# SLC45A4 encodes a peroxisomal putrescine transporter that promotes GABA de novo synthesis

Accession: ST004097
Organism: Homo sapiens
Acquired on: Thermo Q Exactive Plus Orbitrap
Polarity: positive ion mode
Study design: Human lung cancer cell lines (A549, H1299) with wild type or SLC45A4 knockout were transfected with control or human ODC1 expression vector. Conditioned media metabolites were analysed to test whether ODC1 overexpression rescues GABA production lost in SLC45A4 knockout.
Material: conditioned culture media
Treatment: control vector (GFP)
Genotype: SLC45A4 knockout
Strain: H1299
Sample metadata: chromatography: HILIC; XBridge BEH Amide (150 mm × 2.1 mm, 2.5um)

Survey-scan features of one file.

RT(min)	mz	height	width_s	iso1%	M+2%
12.86	111.017	4.7e4	46	-	-
12.86	200.023	1.4e5	44	-	-
12.86	144.928	7.3e4	66	-	-
12.88	150.113	4.7e4	65	-	-
12.88	206.078	5.6e4	39	-	-
12.88	87.067	5.5e4	69	-	-
12.89	241.050	1.1e5	48	-	-
12.90	371.252	5.1e4	9	-	-
12.90	75.101	4.6e4	53	-	-
12.91	167.049	7.1e4	42	-	-
12.92	267.144	4.9e4	59	-	-
12.93	280.954	7.1e4	49	-	-
12.95	166.052	5.3e4	27	-	-
12.95	250.025	5.3e4	74	-	-
12.98	247.004	5.7e4	31	-	-
12.98	157.170	5.4e4	59	-	-
12.98	244.166	4.7e4	41	-	-
12.98	146.165	2.2e5	27	-	-
12.98	222.005	1.2e5	50	-	-
12.98	152.203	6.7e4	28	-	-
12.99	219.110	1.3e5	50	-	-
12.99	262.982	6.8e4	44	-	-
12.99	186.996	6.4e4	49	-	-
12.99	206.028	5.0e4	25	-	-
13.01	187.058	2.0e5	370	-	-
13.02	199.999	7.9e4	22	-	-
13.02	241.148	4.5e4	73	-	-
13.04	134.118	5.1e4	149	-	-
13.05	184.046	5.0e4	26	-	-
13.08	93.022	4.5e4	2	-	-
13.10	298.150	5.1e4	44	-	-
13.11	240.108	4.7e4	16	-	-
13.11	120.102	4.7e4	59	-	-
13.13	282.866	4.7e4	9	-	-
13.15	160.097	5.5e4	129	-	-
13.17	201.037	4.7e4	10	-	-
13.17	266.174	4.4e4	39	-	-
13.18	89.055	5.9e4	373	-	-
13.18	155.076	5.4e4	484	-	-
13.18	200.989	4.9e4	25	-	-
13.18	131.082	5.0e4	102	-	-
13.18	153.077	4.6e4	52	-	-
13.19	158.067	5.0e4	145	-	-
13.19	224.150	4.9e4	73	-	-
13.19	153.103	4.5e4	7	-	-
13.20	247.227	5.9e4	375	-	-
13.20	228.123	5.1e4	49	-	-
13.22	98.061	4.4e4	40	-	-
13.23	257.933	1.0e5	14	-	-
13.25	256.155	6.7e4	207	-	-
13.25	146.093	4.7e4	73	-	-
13.28	262.889	4.5e4	7	-	-
13.29	250.058	4.8e4	35	-	-
13.29	309.218	4.5e4	26	-	-
13.29	230.248	6.5e4	519	-	-
13.32	179.118	5.1e4	155	-	-
13.33	150.076	5.0e4	64	-	-
13.33	371.252	4.7e4	12	-	-
13.33	503.331	4.6e4	13	-	-
13.33	148.061	4.5e4	14	-	-
13.33	414.270	4.5e4	36	-	-
13.34	406.280	1.3e5	73	-	-
13.34	392.265	6.7e4	74	-	-
13.34	187.144	4.6e4	4	-	-
13.34	256.264	4.5e4	71	-	-
13.34	298.150	4.5e4	25	-	-
13.35	142.939	1.1e5	25	-	-
13.35	130.050	7.8e4	56	-	-
13.35	167.107	5.1e4	119	-	-
13.35	344.207	4.6e4	23	-	-
13.36	132.066	4.5e4	30	-	-
13.36	198.113	5.4e4	123	-	-
13.37	237.134	5.1e4	59	-	-
13.37	158.056	4.6e4	37	-	-
13.39	194.147	5.9e4	546	-	-
13.43	97.065	4.7e4	69	-	-
13.44	120.066	6.0e4	107	-	-
13.44	151.087	4.8e4	156	-	-
13.44	208.118	4.8e4	86	-	-
13.45	185.165	4.5e4	13	-	-
13.45	131.057	4.4e4	8	-	-
13.45	160.062	6.2e4	162	-	-
13.45	262.907	4.6e4	5	-	-
13.45	327.201	4.6e4	5	-	-
13.46	175.119	4.6e4	16	-	-
13.46	166.098	4.5e4	125	-	-
13.46	178.073	4.5e4	30	-	-
13.47	184.118	5.1e4	72	-	-
13.50	101.060	5.0e4	234	-	-
13.50	302.269	4.8e4	70	-	-
13.50	198.186	4.8e4	73	-	-
13.51	296.171	4.4e4	8	-	-
13.54	169.086	4.5e4	11	-	-
13.60	154.123	5.2e4	149	-	-
13.60	227.176	5.0e4	146	-	-
13.61	114.067	5.1e4	128	-	-
13.64	143.082	4.7e4	84	-	-
13.65	112.076	5.2e4	84	-	-
13.65	205.143	4.6e4	58	-	-
13.66	326.196	4.5e4	12	-	-
13.69	213.160	5.0e4	182	-	-
13.70	262.165	4.6e4	54	-	-
13.71	344.207	4.7e4	31	-	-
13.71	174.149	6.1e4	197	-	-
13.71	157.050	4.8e4	64	-	-
13.72	200.201	4.5e4	32	-	-
13.73	278.212	5.3e4	145	-	-
13.73	296.101	4.9e4	99	-	-
13.77	185.165	4.6e4	109	-	-
13.78	222.149	4.8e4	199	-	-
13.78	338.108	4.8e4	47	-	-
13.78	650.396	4.7e4	10	-	-
13.78	139.087	4.7e4	29	-	-
13.79	503.330	5.0e4	51	-	-
13.79	270.279	4.5e4	11	-	-
13.80	183.077	5.1e4	56	-	-
13.80	366.140	5.1e4	110	-	-
13.82	181.134	5.4e4	149	-	-
13.82	195.149	4.6e4	12	-	-
13.82	98.061	4.5e4	50	-	-
13.83	429.275	4.7e4	15	-	-
13.83	150.113	4.7e4	91	-	-
13.86	119.086	6.5e4	79	-	-
13.87	328.212	4.8e4	41	-	-
13.90	244.227	5.8e4	76	-	-
13.92	399.178	5.3e4	110	-	-
13.92	243.065	4.9e4	68	-	-
13.92	115.095	4.4e4	31	-	-
13.93	267.144	5.0e4	27	-	-
13.93	350.327	4.5e4	9	-	-
13.95	327.201	4.6e4	28	-	-
13.98	309.218	5.0e4	31	-	-
13.98	371.252	5.0e4	5	-	-
13.99	227.212	4.6e4	66	-	-
14.00	262.165	4.4e4	11	-	-
14.01	192.138	4.5e4	3	-	-
14.03	224.149	4.8e4	38	-	-
14.03	240.884	4.6e4	15	-	-
14.10	298.150	4.4e4	31	-	-
14.10	371.252	4.6e4	6	-	-
14.12	228.123	4.5e4	17	-	-
14.22	200.968	7.8e4	143	-	-
14.22	153.103	4.9e4	46	-	-
14.24	216.980	4.7e4	46	-	-
14.28	166.052	4.4e4	7	-	-
14.29	153.077	4.5e4	31	-	-
14.51	178.123	1.9e5	149	-	-
14.51	215.125	5.3e4	79	-	-
14.51	473.302	4.5e4	10	-	-
14.51	131.082	4.5e4	24	-	-
14.55	401.207	1.2e5	99	-	-
14.62	178.134	4.8e4	88	-	-
14.65	584.357	4.7e4	2	-	-
14.65	419.276	2.5e5	103	-	-
14.70	241.148	4.7e4	49	-	-
14.71	253.045	5.2e4	129	-	-
14.72	503.330	4.5e4	6	-	-
14.74	244.227	4.5e4	35	-	-
14.77	227.212	4.7e4	10	-	-
14.87	222.149	4.4e4	73	-	-
14.90	198.186	4.7e4	62	-	-
14.94	451.289	5.0e4	11	-	-
14.94	335.182	5.5e4	99	-	-
14.95	230.917	4.9e4	97	-	-
15.01	240.885	5.1e4	80	-	-
15.03	650.396	4.8e4	2	-	-
15.10	241.148	4.5e4	4	-	-
15.25	153.103	4.4e4	37	-	-
15.31	197.968	5.2e4	93	-	-
15.33	107.967	6.6e4	140	-	-
15.40	540.331	5.7e4	17	-	-
15.41	415.780	4.6e4	13	-	-
15.42	184.889	8.8e4	135	-	-
15.42	495.315	5.0e4	12	-	-
15.45	437.793	4.4e4	10	-	-
15.49	451.289	6.7e4	61	-	-
15.49	407.263	5.6e4	24	-	-
15.49	258.103	4.5e4	21	-	-
15.50	420.280	5.9e4	98	-	-
15.50	584.357	4.9e4	14	-	-
15.50	119.086	6.4e4	72	-	-
15.51	473.302	5.2e4	24	-	-
15.51	433.284	5.0e4	39	-	-
15.53	368.255	4.9e4	13	-	-
15.55	430.265	8.3e4	162	-	-
15.55	177.038	7.0e4	48	-	-
15.55	525.344	4.5e4	12	-	-
15.56	328.197	2.0e5	152	-	-
15.56	358.208	1.8e5	79	-	-
15.56	222.005	1.2e5	24	-	-
15.56	402.234	1.1e5	135	-	-
15.56	518.317	8.6e4	161	-	-
15.56	474.291	8.4e4	135	-	-
15.56	157.170	5.4e4	58	-	-
15.56	144.928	9.7e4	94	-	-
15.56	205.033	4.9e4	34	-	-
15.56	241.148	4.7e4	29	-	-
15.57	140.002	1.2e5	23	-	-
15.57	280.954	9.2e4	30	-	-
15.57	191.103	4.5e4	5	-	-
